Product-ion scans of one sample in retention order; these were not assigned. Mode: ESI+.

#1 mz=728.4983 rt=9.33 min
99.0804;3
115.0748;4
117.0906;3
157.1228;3
175.1318;3
184.0723;4
447.2913;3
503.3143;3
505.3417;3
563.3752;3
622.4194;3
679.4550;4
680.4654;3
725.4056;7
725.4982;89
725.8336;100
726.1679;85
726.3907;3
726.5013;37
726.8356;14
726.9801;4
728.4974;84

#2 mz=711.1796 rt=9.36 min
87.0434;47
99.0804;20
108.0863;57
115.0752;41
117.0910;86
137.1065;39
157.1219;42
166.1285;37
175.1326;66
195.1495;26
233.1748;40
365.1348;100
366.1386;69
389.2509;25
447.2957;24
505.3369;31
563.3762;29
621.4196;26
707.4755;42
708.4742;52
709.4155;63
709.4684;45

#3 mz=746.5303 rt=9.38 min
99.0806;23
108.0856;19
117.0910;100
157.1040;36
157.1227;27
175.1328;61
186.1243;28
233.1758;32
313.1990;20
331.2103;23
389.2514;60
447.2907;58
448.2942;17
505.3329;51
506.3391;19
563.3773;46
621.4194;30
679.4577;32
680.4732;14
737.4990;28
743.5110;15
744.5115;15

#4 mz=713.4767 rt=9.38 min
87.0439;12
99.0797;8
108.0853;15
115.0753;9
117.0907;20
137.1068;9
157.1199;8
166.1283;6
175.1328;14
186.1239;5
233.1761;14
313.2000;5
389.2487;8
409.2651;4
447.2904;13
467.3117;6
496.3288;6
505.3372;12
563.3756;11
621.4175;10
679.4574;7
713.4741;100

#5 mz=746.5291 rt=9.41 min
99.0799;27
115.0752;34
117.0909;100
157.1043;40
157.1226;52
175.1333;96
186.1242;27
233.1747;43
313.1986;26
331.2095;30
389.2523;77
447.2938;98
448.2967;22
503.3194;20
505.3341;67
506.3383;24
563.3753;60
564.3761;20
621.4209;49
679.4589;45
680.4633;19
737.5018;45

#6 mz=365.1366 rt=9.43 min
243.0980;12
365.1362;100

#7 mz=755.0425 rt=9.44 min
99.0797;26
115.0756;36
117.0908;100
157.1038;41
157.1216;29
175.1331;84
184.0728;75
186.1244;56
215.1467;26
233.1763;56
313.2013;25
389.2519;82
447.2935;77
448.2988;22
505.3347;58
506.3410;31
563.3752;75
564.3762;28
621.4197;62
622.4241;23
679.4601;45
737.5034;40

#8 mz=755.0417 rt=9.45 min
99.0801;30
115.0744;38
117.0908;100
157.1031;42
157.1231;43
175.1334;83
184.0730;96
186.1237;47
215.1459;27
233.1745;44
313.1995;29
331.2107;32
389.2520;93
447.2945;90
448.2977;23
505.3346;95
563.3796;89
564.3793;27
621.4193;58
622.4228;27
679.4600;61
737.5006;39

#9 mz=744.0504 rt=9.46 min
99.0803;40
108.0859;25
115.0749;83
117.0906;100
157.1216;44
175.1329;71
186.1249;33
233.1746;42
331.2106;25
371.2414;24
387.2341;37
389.2507;66
445.2780;28
447.2917;81
503.3202;33
505.3352;72
561.3602;25
563.3752;59
621.4227;64
679.4592;44
737.5026;37
742.4942;24

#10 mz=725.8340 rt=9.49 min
115.0731;4
117.0916;6
175.1321;5
186.1239;4
351.2250;4
380.2495;6
389.2541;5
409.2646;6
438.2881;10
438.7919;3
447.2910;6
467.3099;6
467.8111;4
496.3327;6
505.3374;4
525.3512;3
563.3786;5
621.4185;5
679.4619;5
722.4944;12
723.4923;6
725.8333;100

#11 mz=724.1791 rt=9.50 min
115.0757;9
117.0905;21
175.1334;14
233.1777;11
380.2458;12
389.2548;11
409.2711;16
438.2897;18
447.2962;17
467.3108;14
467.8092;10
496.3303;16
505.3363;8
525.3443;11
533.3785;11
563.3812;13
621.4124;12
679.4612;9
720.4845;15
720.9840;19
721.4886;100
722.4911;35

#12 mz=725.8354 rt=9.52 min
117.0910;9
157.1225;5
175.1336;4
233.1743;4
351.2262;4
380.2464;8
389.2507;7
409.2676;7
409.7658;4
438.2899;9
438.7916;4
447.2905;9
467.3095;9
496.3323;8
505.3334;5
525.3511;7
563.3743;4
621.4169;6
679.4638;6
722.4918;5
723.4957;4
725.8330;100

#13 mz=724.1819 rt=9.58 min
87.0444;50
99.0787;37
115.0740;39
117.0915;100
175.1329;88
186.1246;49
380.2465;54
389.2492;42
409.2704;67
438.2863;66
447.2949;61
467.3110;88
467.8114;51
496.3325;81
505.3348;66
525.3519;57
525.8516;53
563.3761;40
621.4200;70
679.4603;74
721.4841;97
722.4919;46

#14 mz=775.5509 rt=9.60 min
99.0800;21
115.0750;29
117.0907;100
157.1036;34
157.1217;40
175.1326;72
186.1246;35
233.1761;46
291.2167;16
313.1971;21
331.2105;25
389.2520;69
447.2938;64
448.2990;19
505.3319;67
506.3358;19
563.3766;55
621.4155;46
622.4241;17
679.4564;44
737.5027;38
738.5030;16

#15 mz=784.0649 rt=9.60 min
99.0796;28
117.0903;86
157.1042;52
157.1220;42
175.1330;81
184.0737;100
186.1247;49
215.1462;35
233.1752;60
291.2161;22
331.2124;31
389.2509;82
447.2931;83
448.2965;36
505.3361;95
506.3385;26
563.3782;70
621.4187;71
622.4197;27
679.4594;60
680.4592;22
737.5033;47

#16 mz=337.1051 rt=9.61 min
335.1822;5
337.1056;100

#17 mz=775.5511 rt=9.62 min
99.0807;41
115.0751;40
117.0907;100
157.1036;39
157.1222;40
175.1333;74
186.1239;34
233.1744;43
313.1988;22
331.2089;34
389.2514;72
447.2927;82
448.2956;20
503.3212;20
505.3355;84
506.3391;21
563.3754;68
564.3831;22
621.4190;56
622.4224;26
679.4595;53
737.5009;39

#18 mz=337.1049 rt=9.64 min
335.1820;7
337.1046;100

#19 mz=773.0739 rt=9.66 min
99.0800;29
115.0753;71
117.0908;100
157.1039;39
157.1227;44
175.1330;67
186.1240;42
233.1761;57
313.1988;29
331.2090;29
387.2371;26
389.2513;91
445.2764;30
447.2936;96
505.3369;78
506.3352;29
561.3557;27
563.3751;74
621.4174;66
679.4591;61
737.5051;52
771.5214;39

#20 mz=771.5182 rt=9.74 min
87.0437;6
115.0753;11
117.0902;5
157.1061;3
157.1248;5
175.1336;7
186.1239;3
200.1217;3
233.1747;5
331.2123;2
387.2304;2
389.2523;3
417.2449;3
445.2766;3
447.2910;5
475.2852;4
505.3350;6
563.3753;3
621.4185;4
679.4610;5
737.5090;5
771.5173;100

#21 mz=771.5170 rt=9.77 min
87.0435;6
99.0803;4
115.0743;3
117.0905;4
157.1239;4
175.1344;3
184.0716;3
200.1217;4
331.2108;2
337.1095;2
359.2042;3
417.2428;2
447.2896;4
475.2913;3
505.3294;2
563.3735;5
679.4465;2
737.4979;2
748.5178;3
769.4457;2
769.5352;3
771.5195;100

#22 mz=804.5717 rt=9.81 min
115.0753;50
117.0906;100
157.1030;32
157.1226;43
175.1324;90
186.1255;30
233.1750;46
291.2148;19
313.2000;21
331.2092;22
389.2501;67
447.2920;88
505.3341;66
563.3740;56
564.3791;20
621.4163;55
622.4190;25
679.4609;61
680.4633;20
737.5009;35
738.5053;19
795.5424;33

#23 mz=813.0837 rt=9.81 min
99.0790;23
115.0746;28
117.0909;100
157.1066;27
157.1219;45
175.1330;75
186.1240;56
215.1471;22
233.1768;44
244.1677;23
389.2523;65
447.2935;90
505.3357;77
506.3368;24
563.3759;61
564.3804;29
621.4182;69
679.4603;59
680.4647;31
737.5007;57
738.5065;24
795.5440;34

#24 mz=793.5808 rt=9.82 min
79.0647;7
87.0430;28
99.0803;30
101.0955;7
108.0856;75
115.0745;33
117.0909;100
118.0944;10
137.1063;37
157.1225;42
159.1389;8
166.1295;15
173.1168;8
175.1322;76
204.1564;7
231.1582;6
233.1745;36
251.1866;6
291.2171;8
309.2280;7
367.2687;6
425.3085;6

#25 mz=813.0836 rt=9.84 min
99.0801;28
115.0754;47
117.0912;86
157.1038;34
157.1231;42
175.1333;69
186.1254;59
215.1432;24
233.1752;44
331.2069;29
371.2433;26
389.2520;77
447.2929;100
448.2952;26
505.3342;83
506.3363;29
563.3763;92
621.4196;72
622.4197;24
679.4612;65
737.5033;56
795.5377;35

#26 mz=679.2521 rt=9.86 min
243.1010;1
337.1045;50
338.1051;8
339.1109;3
365.0483;2
365.1353;100
366.1390;21
367.1436;3
676.4872;1
677.4832;4

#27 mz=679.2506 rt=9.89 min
243.1018;2
337.1049;45
338.1062;10
339.1097;1
365.1363;100
366.1395;23
367.1460;2
676.4658;1
677.4784;3

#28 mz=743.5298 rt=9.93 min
117.0918;69
157.1218;33
175.1337;58
186.1238;52
233.1721;34
389.2541;58
409.2662;51
438.2900;100
447.2914;75
467.3103;67
467.8107;36
496.3300;56
496.8389;30
505.3364;51
506.3362;32
525.3553;42
525.8657;37
554.3710;32
563.3765;35
621.4200;70
679.4561;52
737.5031;52

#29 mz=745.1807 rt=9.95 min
115.0758;6
117.0906;10
175.1316;10
186.1242;6
262.2530;21
389.2545;6
409.2682;8
409.7694;7
438.2918;7
447.2908;6
467.3113;14
467.8098;6
496.3303;6
505.3296;7
525.3500;8
544.5125;6
563.3776;7
621.4160;5
679.4639;9
737.5040;8
738.5016;5
745.1813;100

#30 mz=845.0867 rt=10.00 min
99.0807;2
117.0893;6
157.1036;4
157.1231;3
175.1333;4
186.1233;6
233.1730;2
331.2105;2
389.2514;6
447.2944;5
448.2954;2
505.3358;6
506.3376;2
563.3763;7
621.4169;6
622.4240;3
679.4586;6
680.4692;2
737.5025;5
795.5421;3
843.5790;11
845.0850;100

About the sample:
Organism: Homo sapiens
Mass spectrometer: maXis
Preparation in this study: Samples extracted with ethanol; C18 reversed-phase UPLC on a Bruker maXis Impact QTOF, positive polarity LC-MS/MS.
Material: feces
Method: C18 RP-UPLC maXis Impact positive mode
Clinical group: healthy late preterm infant
Repository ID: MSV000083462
